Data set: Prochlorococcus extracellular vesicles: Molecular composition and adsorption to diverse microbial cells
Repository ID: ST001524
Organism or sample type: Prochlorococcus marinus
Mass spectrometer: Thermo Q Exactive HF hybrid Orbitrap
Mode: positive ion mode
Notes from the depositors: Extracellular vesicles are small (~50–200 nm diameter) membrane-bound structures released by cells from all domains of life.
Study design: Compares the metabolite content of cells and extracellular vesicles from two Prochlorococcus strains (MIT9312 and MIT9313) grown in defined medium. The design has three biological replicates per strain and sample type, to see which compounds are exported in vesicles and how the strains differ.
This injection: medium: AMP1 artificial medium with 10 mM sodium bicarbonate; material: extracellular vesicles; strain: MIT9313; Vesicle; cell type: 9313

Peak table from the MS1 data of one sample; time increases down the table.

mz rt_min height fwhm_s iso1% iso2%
89.071 10.12 4.6e4 9 - -
114.559 10.14 5.0e5 8 - -
760.027 10.14 6.7e4 19 - -
142.122 10.14 4.0e4 6 - -
208.133 10.16 1.4e5 12 - -
94.546 10.16 1.1e5 8 - -
141.066 10.16 5.7e4 8 - -
419.052 10.16 3.7e4 8 - -
284.047 10.16 3.6e4 11 - -
604.064 10.17 2.5e5 36 - -
337.051 10.17 2.0e5 63 - -
230.047 10.17 1.2e5 100 - -
663.058 10.17 5.3e4 18 - -
496.060 10.17 4.9e4 15 - -
228.207 10.19 1.8e5 9 - -
654.072 10.19 1.5e5 61 - -
579.560 10.19 1.2e5 7 - -
390.054 10.19 8.6e4 20 - -
870.578 10.19 4.9e4 10 - -
418.053 10.19 4.1e4 8 - -
821.071 10.20 2.7e5 60 - -
311.548 10.20 1.7e5 41 - -
194.070 10.20 4.9e4 12 - -
605.563 10.20 4.2e4 8 - -
339.048 10.22 3.7e5 66 - -
397.044 10.22 2.5e5 76 - -
130.123 10.22 1.9e5 11 - -
712.568 10.22 1.7e5 21 - -
416.556 10.22 1.3e5 47 - -
115.059 10.22 4.9e4 10 - -
419.552 10.23 3.7e5 51 - -
610.055 10.23 1.2e5 22 - -
555.555 10.23 9.5e4 24 - -
524.560 10.23 7.2e4 22 - -
604.563 10.23 4.4e4 12 - -
222.132 10.23 3.9e4 9 - -
664.058 10.25 3.3e5 75 - -
420.550 10.25 2.6e5 57 - -
549.064 10.25 2.1e5 48 - -
713.566 10.25 2.0e5 44 - -
232.043 10.25 1.6e5 97 - -
869.080 10.25 1.1e5 26 - -
310.550 10.25 9.9e4 32 - -
105.044 10.25 8.5e4 4 - -
601.017 10.25 4.4e4 16 - -
871.078 10.27 4.6e5 35 - -
445.054 10.27 3.8e5 68 - -
452.045 10.27 2.4e5 73 - -
364.552 10.27 1.9e5 48 - -
657.235 10.27 1.5e5 12 28 -
129.139 10.27 1.5e5 10 - -
495.182 10.27 1.5e5 11 30 -
471.556 10.27 1.3e5 45 - -
363.553 10.27 1.2e5 24 - -
502.051 10.27 1.1e5 50 - -
527.555 10.27 1.1e5 12 - -
234.041 10.27 1.0e5 85 - -
200.002 10.27 6.0e4 26 - -
871.575 10.27 6.0e4 15 - -
740.566 10.27 5.6e4 8 - -
674.261 10.27 4.5e4 8 - -
742.562 10.27 4.4e4 14 - -
599.022 10.27 4.0e4 8 - -
344.041 10.28 4.2e5 85 - -
603.065 10.28 4.2e5 61 - -
418.553 10.28 4.1e5 50 - -
102.128 10.28 3.1e5 5 - -
720.055 10.28 3.0e5 73 - -
819.073 10.28 2.6e5 62 - -
221.128 10.28 2.3e5 13 - -
714.565 10.28 1.7e5 26 - -
223.191 10.28 1.2e5 13 - -
367.547 10.28 1.2e5 29 - -
224.039 10.28 6.0e4 7 - -
737.569 10.28 4.8e4 9 - -
576.564 10.28 4.6e4 7 - -
446.553 10.28 3.7e4 20 - -
656.069 10.30 4.5e5 72 - -
817.076 10.30 2.0e5 60 20 -
823.067 10.30 2.0e5 52 - -
443.057 10.30 1.6e5 49 - -
312.547 10.30 1.4e5 45 - -
715.565 10.30 1.4e5 19 71 -
873.573 10.30 1.3e5 26 86 -
551.560 10.30 1.1e5 40 - -
722.052 10.30 1.0e5 61 - -
550.561 10.30 8.9e4 17 - -
876.568 10.30 8.6e4 24 63 -
556.553 10.30 5.4e4 11 - -
219.960 10.30 4.6e4 6 - -
602.067 10.30 4.5e4 13 - -
153.984 10.30 3.8e4 22 - -
609.057 10.31 4.6e5 59 - -
870.080 10.31 2.6e5 39 - -
365.550 10.31 2.1e5 52 - -
392.051 10.31 1.8e5 58 - -
498.057 10.31 1.5e5 47 - -
725.049 10.31 9.2e4 11 - -
422.547 10.31 7.8e4 27 20 -
343.041 10.31 7.0e4 17 - -
600.020 10.31 4.8e4 12 - -
164.960 10.31 3.7e4 23 - -
417.554 10.33 2.8e5 55 - -
366.549 10.33 2.1e5 27 - -
552.559 10.33 1.5e5 55 - -
666.054 10.33 1.3e5 55 - -
879.065 10.33 1.1e5 5 - -
872.574 10.33 1.0e5 12 - -
313.545 10.33 9.0e4 42 - -
526.556 10.33 8.9e4 25 - -
94.547 10.33 8.3e4 9 - -
88.064 10.33 6.0e4 22 - -
741.565 10.33 5.8e4 8 - -
224.037 10.33 5.8e4 12 - -
286.044 10.33 5.2e4 7 - -
602.016 10.33 4.2e4 8 - -
822.066 10.33 3.9e4 6 - -
876.070 10.34 4.4e5 52 61 -
723.052 10.34 4.2e5 82 - -
447.051 10.34 3.9e5 67 - -
289.041 10.34 3.0e5 74 - -
500.053 10.34 1.7e5 51 - -
421.549 10.34 1.5e5 42 - -
711.569 10.34 1.2e5 44 - -
525.558 10.34 1.1e5 12 - -
659.064 10.34 9.3e4 18 - -
291.038 10.34 7.5e4 30 - -
710.570 10.34 6.9e4 23 - -
868.080 10.34 6.2e4 8 - -
613.051 10.34 5.3e4 21 - -
759.029 10.34 4.6e4 15 - -
451.045 10.34 4.3e4 8 - -
420.050 10.34 4.0e4 10 - -
105.091 10.34 4.0e4 4 - -
612.182 10.34 3.8e4 8 - -
394.048 10.36 1.5e5 15 - -
216.021 10.36 6.0e4 11 - -
154.980 10.37 2.5e5 60 11 26
763.023 10.37 4.9e4 8 - -
172.007 10.37 4.5e4 8 - -
239.037 10.39 2.2e5 48 - -
205.986 10.39 1.5e5 51 - -
214.017 10.39 6.6e4 16 - -
170.994 10.39 6.5e4 21 - -
152.983 10.41 3.0e5 55 - -
207.983 10.41 1.8e5 38 - -
209.981 10.41 8.2e4 20 - -
241.034 10.41 7.3e4 24 - -
168.961 10.41 7.2e4 7 - -
724.012 10.41 4.4e4 8 - -
174.995 10.41 3.8e4 9 - -
156.984 10.42 4.7e5 39 - -
209.987 10.42 4.4e5 22 - -
211.984 10.42 3.2e5 23 - -
202.040 10.42 9.1e4 20 - -
213.981 10.42 7.0e4 8 - -
212.020 10.42 5.8e4 25 - -
172.991 10.42 5.5e4 19 - -
89.070 10.42 4.2e4 6 - -
170.958 10.42 4.0e4 25 - -
289.929 10.44 5.3e5 7 24 53
287.932 10.44 3.3e5 7 27 -
293.931 10.44 2.2e5 7 - -
291.934 10.44 1.6e5 8 - -
158.981 10.44 1.6e5 34 - -
159.017 10.44 9.0e4 11 - -
202.003 10.44 8.7e4 12 - -
295.928 10.44 8.6e4 8 - -
383.852 10.44 8.1e4 3 - -
214.191 10.44 7.9e4 17 - -
311.068 10.44 6.5e4 9 - -
282.146 10.44 5.4e4 4 - -
82.946 10.44 4.6e4 13 - -
198.965 10.45 4.1e5 9 13 87
141.006 10.45 4.1e5 15 16 46
294.885 10.45 2.9e5 7 28 64
292.888 10.45 1.7e5 6 31 -
277.953 10.45 1.6e5 8 22 44
275.956 10.45 1.3e5 8 28 -
214.943 10.45 1.3e5 9 - -
296.929 10.45 1.0e5 5 - -
202.959 10.45 9.6e4 8 - -
216.940 10.45 9.4e4 9 - -
311.817 10.45 8.2e4 5 - -
310.862 10.45 8.0e4 6 - -
298.926 10.45 7.5e4 6 - -
293.923 10.45 7.5e4 7 - -
260.965 10.45 6.5e4 6 - -
301.906 10.45 6.4e4 4 - -
203.043 10.45 6.2e4 9 - -
163.029 10.45 6.1e4 9 - -
312.859 10.45 5.6e4 4 - -
298.879 10.45 5.0e4 5 - -
250.907 10.45 4.1e4 4 - -
186.028 10.47 2.4e5 14 - -
161.033 10.47 1.4e5 9 - -
217.894 10.47 1.2e5 7 - -
215.897 10.47 8.8e4 7 - -
177.965 10.47 6.2e4 6 - -
313.814 10.47 6.0e4 6 - -
308.865 10.47 4.7e4 5 - -
179.962 10.47 4.5e4 5 - -
218.037 10.47 4.3e4 6 - -
305.907 10.47 3.7e4 8 - -
257.989 10.48 2.6e5 8 19 91
185.031 10.48 1.5e5 12 - -
261.984 10.48 7.5e4 8 - -
276.918 10.48 6.2e4 5 - -
216.963 10.48 3.7e4 5 - -
268.014 10.50 3.4e5 105 - -
256.987 10.50 9.0e4 9 - -
258.984 10.50 5.3e4 6 - -
278.963 10.50 4.1e4 9 - -
218.960 10.50 3.8e4 6 - -
165.132 10.52 4.8e5 26 11 -
198.997 10.52 2.1e5 10 - -
147.099 10.52 1.3e5 33 - -
255.953 10.52 8.9e4 10 - -
256.955 10.52 6.8e4 9 - -
275.964 10.52 5.5e4 10 - -
306.030 10.52 5.0e4 13 - -
286.977 10.52 4.8e4 9 - -
203.036 10.52 4.8e4 32 - -
292.023 10.52 4.4e4 13 - -
257.998 10.52 3.9e4 9 - -
142.111 10.53 5.3e5 340 8 -
240.023 10.53 5.0e5 15 20 54
214.974 10.53 1.7e5 16 - -
200.994 10.53 1.4e5 10 - -
313.996 10.53 8.2e4 13 - -
216.972 10.53 7.6e4 12 - -
256.001 10.53 6.9e4 16 - -
273.967 10.53 6.4e4 9 - -
242.987 10.53 6.3e4 11 - -
245.201 10.53 5.6e4 330 - -
258.953 10.53 5.5e4 9 - -
244.018 10.53 5.3e4 11 - -
244.984 10.53 4.9e4 11 - -
271.931 10.53 4.0e4 13 - -
272.933 10.53 3.8e4 7 - -
242.039 10.53 3.7e4 9 - -
232.941 10.53 3.6e4 7 - -
224.128 10.55 2.2e5 376 - -
180.999 10.55 1.4e5 14 - -
235.143 10.55 7.3e4 9 - -
257.950 10.55 6.2e4 10 - -
133.076 10.55 4.0e4 22 - -
410.939 10.55 3.9e4 13 - -
313.176 10.55 3.7e4 10 - -
288.290 10.55 3.5e4 20 - -
178.123 10.56 2.7e5 32 16 -
240.986 10.56 7.1e4 33 - -
250.051 10.56 5.4e4 47 - -
199.998 10.56 4.1e4 9 - -
140.107 10.56 3.7e4 12 - -
165.064 10.58 1.4e5 14 - -
182.996 10.58 7.4e4 15 - -
183.037 10.58 7.3e4 9 - -
196.976 10.58 5.2e4 15 - -
169.074 10.58 5.2e4 5 - -
216.086 10.58 3.9e4 10 - -
119.082 10.60 3.3e5 6 - -
148.097 10.60 1.6e5 428 - -
587.453 10.60 7.0e4 208 - -
239.952 10.60 4.6e4 11 - -
128.071 10.60 4.2e4 103 - -
391.094 10.61 1.7e5 88 - -
237.955 10.61 7.9e4 30 - -
296.046 10.61 4.4e4 86 - -
115.123 10.63 3.5e5 23 - -
254.967 10.63 7.5e4 31 - -
154.086 10.64 4.0e4 49 - -
251.223 10.64 4.0e4 99 - -
109.076 10.66 5.0e5 4 - -
101.108 10.66 3.9e5 117 - -
115.087 10.66 3.7e5 4 - -
129.102 10.66 3.3e5 4 - -
145.097 10.66 2.7e5 4 - -
130.098 10.66 2.7e5 4 - -
142.098 10.66 2.6e5 4 - -
99.092 10.66 2.4e5 4 - -
131.082 10.66 1.8e5 4 - -
105.043 10.66 1.7e5 104 - -
153.113 10.66 1.7e5 4 - -
153.033 10.66 1.7e5 161 - -
156.113 10.66 1.5e5 5 - -
157.108 10.66 1.4e5 4 - -
169.108 10.66 1.4e5 6 - -
144.113 10.66 1.4e5 5 - -
202.180 10.66 1.1e5 12 - -
157.097 10.66 1.1e5 11 - -
172.108 10.66 9.4e4 19 - -
184.108 10.66 8.9e4 5 - -
158.129 10.66 7.6e4 12 - -
159.113 10.66 7.0e4 11 - -
154.134 10.66 6.6e4 18 - -
182.129 10.66 6.5e4 19 - -
239.149 10.66 5.9e4 38 - -
180.113 10.66 5.2e4 27 - -
182.092 10.66 4.8e4 25 - -
178.109 10.66 4.4e4 114 - -
187.098 10.66 4.4e4 7 - -
193.134 10.66 4.3e4 74 - -
187.108 10.67 5.9e4 66 - -
168.025 10.67 4.7e4 123 - -
141.547 10.67 3.9e4 18 - -
367.094 10.69 3.5e5 52 - -
275.091 10.69 2.3e5 71 - -
449.147 10.69 2.1e5 59 - -
167.013 10.69 2.0e5 158 - -
309.041 10.69 1.9e5 53 - -
165.064 10.69 1.8e5 6 - -
209.052 10.69 1.7e5 150 - -
194.059 10.69 1.7e5 163 - -
254.999 10.69 5.0e4 27 - -
225.207 10.71 2.4e5 193 - -
354.051 10.71 6.4e4 37 - -
167.154 10.71 5.8e4 479 - -
313.176 10.71 3.7e4 40 - -
183.160 10.72 1.5e5 30 - -
142.119 10.72 1.1e5 24 - -
123.055 10.72 4.4e4 22 - -
319.937 10.72 3.8e4 14 - -
171.074 10.74 6.7e4 8 - -
291.068 10.74 4.0e4 61 - -
130.047 10.75 3.5e5 8 - -
106.087 10.75 1.9e5 175 - -
234.070 10.75 1.3e5 7 - -
531.200 10.75 4.8e4 49 - -
276.093 10.75 4.6e4 52 - -
348.977 10.75 4.3e4 26 - -
305.957 10.75 3.8e4 10 - -
209.026 10.75 3.7e4 22 - -
200.176 10.77 6.0e4 38 - -
185.077 10.77 4.7e4 62 - -
105.074 10.78 1.1e5 49 - -
121.076 10.78 4.3e4 39 - -
165.063 10.80 1.5e5 14 - -
183.073 10.80 1.2e5 154 - -
437.997 10.80 9.9e4 33 - -
189.113 10.80 4.0e4 52 - -
105.045 10.80 3.9e4 50 - -
266.084 10.80 3.8e4 25 - -
340.969 10.80 3.7e4 21 - -
201.039 10.82 3.2e5 153 - -
187.144 10.82 6.3e4 51 - -
350.017 10.82 6.1e4 31 - -
394.007 10.82 6.0e4 32 - -
126.077 10.82 5.5e4 35 - -
454.961 10.82 4.7e4 29 - -
226.103 10.83 6.3e4 43 - -
277.088 10.83 4.6e4 43 - -
124.038 10.85 7.2e4 158 - -
333.081 10.85 6.0e4 27 - -
255.962 10.85 4.5e4 24 - -
244.934 10.85 4.2e4 21 - -
100.025 10.85 4.1e4 22 - -
226.211 10.85 4.1e4 35 - -
337.934 10.85 4.0e4 16 - -
181.052 10.86 5.4e4 165 - -
156.991 10.86 4.8e4 149 - -
167.061 10.86 4.2e4 22 - -
247.960 10.86 4.0e4 21 - -
496.918 10.86 3.9e4 12 - -
225.984 10.86 3.8e4 24 - -
129.122 10.86 3.6e4 13 - -
346.950 10.86 3.6e4 20 - -
274.057 10.88 6.8e4 66 - -
181.040 10.88 6.0e4 152 - -
133.076 10.88 3.7e4 46 - -
221.023 10.90 5.0e5 145 - -
200.042 10.90 2.9e5 158 - -
82.014 10.90 2.8e5 162 - -
152.036 10.90 1.4e5 161 - -
396.970 10.90 4.9e4 148 - -
239.021 10.91 4.6e5 33 - -
138.027 10.91 1.0e5 158 - -
115.060 10.91 6.2e4 39 - -
438.998 10.91 4.6e4 147 - -
279.001 10.91 3.6e4 26 - -
410.971 10.91 3.6e4 11 - -
183.029 10.93 4.4e5 150 - -
130.123 10.93 2.4e5 67 - -
189.062 10.93 7.8e4 159 - -
295.978 10.93 4.1e4 27 - -
269.010 10.94 1.9e5 150 - -
223.053 10.94 4.8e4 27 - -
439.995 10.94 4.7e4 27 - -
167.061 10.94 4.2e4 34 - -
110.009 10.94 3.8e4 31 - -
94.546 10.96 1.4e5 53 - -
123.007 10.96 6.3e4 147 - -
83.086 10.96 4.8e4 20 - -
498.951 10.96 4.1e4 26 - -
523.895 10.96 3.8e4 21 - -
101.116 10.97 8.2e4 28 - -
152.039 10.97 5.0e4 153 - -
111.069 10.99 1.5e5 10 - -
157.074 11.01 5.3e5 13 7 -
194.104 11.01 3.7e4 50 - -
